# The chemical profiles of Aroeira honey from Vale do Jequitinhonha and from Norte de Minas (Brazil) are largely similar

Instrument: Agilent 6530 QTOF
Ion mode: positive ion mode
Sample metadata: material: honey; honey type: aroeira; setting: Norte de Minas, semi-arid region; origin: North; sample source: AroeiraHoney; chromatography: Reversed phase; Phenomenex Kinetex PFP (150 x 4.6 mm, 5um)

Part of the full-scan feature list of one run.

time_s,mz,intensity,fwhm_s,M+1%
531,256.948,1.1e3,6,-
531,176.985,1.1e3,4,-
532,121.063,5.0e3,9,-
532,607.111,4.1e3,4,42
532,369.082,3.6e3,4,-
532,300.979,3.0e3,5,-
532,225.109,2.7e3,8,-
532,431.069,2.6e3,5,-
532,365.107,2.4e3,7,-
532,449.077,2.2e3,6,-
532,623.077,2.1e3,4,39
532,147.984,2.1e3,6,-
532,538.137,2.0e3,4,-
532,136.050,1.9e3,6,-
532,401.075,1.8e3,7,-
532,441.298,1.8e3,18,35
532,143.047,1.6e3,4,-
532,589.195,1.4e3,5,-
532,108.056,1.4e3,5,-
532,281.023,1.2e3,4,-
532,175.120,1.1e3,4,-
532,148.052,1.1e3,4,-
532,363.083,1.0e3,4,-
532,403.071,5.0e3,4,21
532,135.044,4.7e3,6,-
532,629.091,3.2e3,5,41
532,393.298,3.0e3,10,-
532,253.029,2.8e3,5,-
532,414.270,2.5e3,26,-
532,102.506,2.4e3,3,-
532,162.042,2.2e3,5,-
532,154.045,2.2e3,2,-
532,569.148,2.0e3,5,-
532,805.133,1.8e3,3,56
532,176.038,1.7e3,3,-
532,148.990,1.4e3,7,-
532,833.131,1.3e3,3,42
532,501.047,1.2e3,4,-
532,535.121,1.2e3,4,-
532,275.149,1.1e3,6,-
533,118.981,3.5e3,7,-
533,156.033,2.8e3,6,-
533,119.049,2.1e3,5,-
533,273.113,1.9e3,3,-
533,321.095,1.4e3,6,-
533,263.023,1.4e3,6,-
533,303.011,1.4e3,8,-
533,152.047,1.4e3,5,-
533,175.008,1.2e3,4,-
533,349.098,1.1e3,10,-
533,226.956,1.1e3,7,-
533,363.075,1.1e3,4,-
533,535.236,5.0e3,4,-
533,105.035,2.9e3,7,-
533,223.002,2.3e3,7,-
533,107.050,1.8e3,6,-
533,827.117,1.5e3,4,-
533,360.107,1.5e3,6,-
533,222.015,1.3e3,6,-
533,313.171,1.3e3,11,-
533,224.999,1.2e3,8,-
533,379.282,1.2e3,8,-
533,225.994,1.1e3,4,-
533,414.165,1.1e3,5,-
533,384.193,1.1e3,11,-
534,315.157,2.9e3,6,-
534,238.979,2.5e3,8,-
534,681.223,1.8e3,5,-
534,175.123,1.6e3,4,-
534,204.981,1.3e3,5,-
534,111.091,1.1e3,5,-
534,255.113,1.1e3,9,-
534,455.154,3.1e3,6,23
534,297.240,2.0e3,22,-
534,355.129,1.8e3,4,-
534,143.072,1.7e3,6,-
534,259.115,1.2e3,5,-
535,329.167,2.3e3,12,-
535,195.094,2.1e3,3,-
535,115.055,1.8e3,3,-
535,170.071,1.7e3,6,-
535,943.995,1.6e3,5,-
535,267.121,5.3e3,5,-
535,513.157,2.0e3,4,-
536,130.065,4.9e3,5,-
536,107.073,3.1e3,8,-
536,491.123,2.0e3,3,-
536,245.136,1.9e3,5,-
536,355.071,2.6e3,4,-
536,343.131,1.5e3,5,-
536,123.099,1.5e3,14,-
536,123.081,1.4e3,7,-
536,365.158,1.3e3,4,-
537,299.104,3.0e3,4,-
537,281.101,1.8e3,3,-
537,344.230,1.2e3,4,-
537,118.042,1.1e3,4,-
537,103.054,1.1e3,4,-
537,337.093,1.0e3,4,-
537,327.203,3.1e3,4,-
